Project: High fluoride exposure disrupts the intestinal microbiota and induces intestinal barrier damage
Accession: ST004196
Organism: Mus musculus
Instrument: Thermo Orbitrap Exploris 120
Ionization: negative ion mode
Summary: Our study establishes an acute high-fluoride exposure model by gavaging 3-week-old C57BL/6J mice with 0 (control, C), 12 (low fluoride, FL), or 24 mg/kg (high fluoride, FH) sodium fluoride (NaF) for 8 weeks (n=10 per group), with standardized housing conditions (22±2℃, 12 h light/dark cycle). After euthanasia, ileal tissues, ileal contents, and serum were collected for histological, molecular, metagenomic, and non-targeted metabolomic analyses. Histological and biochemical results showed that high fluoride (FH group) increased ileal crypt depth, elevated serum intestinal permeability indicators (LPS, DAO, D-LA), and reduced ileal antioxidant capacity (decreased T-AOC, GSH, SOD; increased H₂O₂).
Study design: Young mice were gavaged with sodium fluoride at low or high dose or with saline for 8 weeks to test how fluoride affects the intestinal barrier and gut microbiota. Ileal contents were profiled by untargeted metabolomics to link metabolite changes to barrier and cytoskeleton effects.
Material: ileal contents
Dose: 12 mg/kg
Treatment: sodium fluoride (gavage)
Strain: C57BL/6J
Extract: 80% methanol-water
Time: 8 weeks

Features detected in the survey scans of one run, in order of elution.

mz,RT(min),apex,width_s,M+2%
484.2113,3.80,3.9e5,2,-
432.2053,3.80,3.5e5,6,-
904.9354,3.80,1.2e6,2,-
206.0818,3.80,1.1e6,2,-
215.0920,3.80,8.6e5,3,-
927.9391,3.80,7.7e5,2,-
381.1909,3.80,7.2e5,3,-
407.1737,3.80,6.6e5,8,-
672.2864,3.80,6.6e5,2,-
537.2628,3.80,5.4e5,2,-
695.2900,3.80,5.4e5,3,-
640.3011,3.80,4.6e5,3,-
427.1961,3.80,3.9e5,5,-
555.2497,3.80,3.9e5,2,-
884.4453,3.80,3.7e5,1,-
482.2861,3.81,2.3e6,5,-
336.1477,3.81,1.5e6,3,-
431.0977,3.81,1.3e6,2,-
654.2982,3.81,1.3e6,3,-
75.2563,3.81,1.0e6,2,-
75.3121,3.81,6.9e5,2,-
690.3156,3.81,6.0e5,3,-
363.1799,3.81,5.7e5,3,-
787.8994,3.81,5.0e5,2,-
351.2167,3.81,4.5e5,2,-
536.2250,3.81,4.4e5,5,-
503.1186,3.81,4.1e5,2,-
664.3044,3.81,4.0e5,2,-
393.1755,3.81,3.6e5,1,-
525.2697,3.82,1.8e6,2,-
271.1083,3.82,5.0e5,3,-
696.2900,3.82,4.0e5,3,-
395.0911,3.82,9.6e5,3,-
460.2728,3.82,8.3e5,3,-
203.1285,3.82,7.1e5,2,-
376.1425,3.82,6.3e5,4,-
367.2118,3.82,5.2e5,3,-
344.6534,3.82,4.8e5,5,-
410.1667,3.82,4.3e5,3,-
259.1181,3.83,8.9e5,3,-
235.0640,3.83,8.5e5,12,-
289.1650,3.83,7.7e5,2,-
352.1245,3.83,5.9e5,2,-
821.3067,3.83,4.0e5,1,-
526.2469,3.83,1.7e6,14,-
545.2595,3.83,1.6e6,2,-
421.1526,3.83,6.2e5,9,-
553.1908,3.83,5.8e5,2,-
481.2433,3.83,3.9e5,2,-
128.0099,3.83,3.5e5,37,-
359.2065,3.84,8.4e5,5,-
197.8075,3.84,4.6e5,6,-
264.0870,3.84,4.0e5,2,-
524.2025,3.84,3.5e5,2,-
385.1427,3.84,1.6e6,3,-
287.1493,3.84,1.4e6,2,-
433.1135,3.84,1.2e6,3,-
588.2109,3.84,8.0e5,3,-
587.2322,3.84,4.7e5,2,-
918.3930,3.84,4.6e5,2,-
393.0639,3.84,4.3e5,4,-
541.1121,3.84,3.6e5,7,-
607.1292,3.85,2.2e6,3,8
447.1282,3.85,1.4e6,3,-
524.2983,3.85,1.2e6,21,-
480.1138,3.85,6.2e5,2,-
629.2647,3.85,5.1e5,2,-
740.7803,3.85,4.4e5,5,-
248.0923,3.85,3.5e5,3,-
751.1321,3.85,1.6e6,2,-
453.0945,3.85,1.2e6,2,-
835.2441,3.85,9.4e5,1,-
782.3345,3.85,9.4e5,1,-
930.3927,3.85,7.2e5,2,-
932.4077,3.85,4.8e5,2,-
171.0658,3.85,4.2e5,3,-
591.2612,3.85,4.0e5,2,-
455.0916,3.85,3.8e5,2,-
75.0086,3.86,1.6e6,32,-
815.3891,3.86,1.5e6,2,-
948.4037,3.86,1.3e6,1,27
527.2498,3.86,7.0e5,12,-
864.2920,3.86,5.7e5,2,-
555.1276,3.86,3.7e5,2,-
533.2777,3.86,3.0e6,4,-
507.2580,3.86,9.0e5,2,-
275.1856,3.86,8.1e5,2,-
409.1061,3.86,7.3e5,3,-
350.0047,3.86,6.5e5,8,-
598.2650,3.86,4.6e5,3,-
132.5707,3.86,3.6e5,3,-
231.1232,3.86,2.0e6,2,-
297.6139,3.86,8.0e5,5,-
381.1004,3.86,5.6e5,4,-
413.0866,3.86,4.7e5,3,-
405.1746,3.86,3.8e5,3,-
503.6633,3.86,3.7e5,1,-
935.2231,3.87,1.8e6,2,-
898.3453,3.87,1.4e6,2,-
654.2987,3.87,1.4e6,3,-
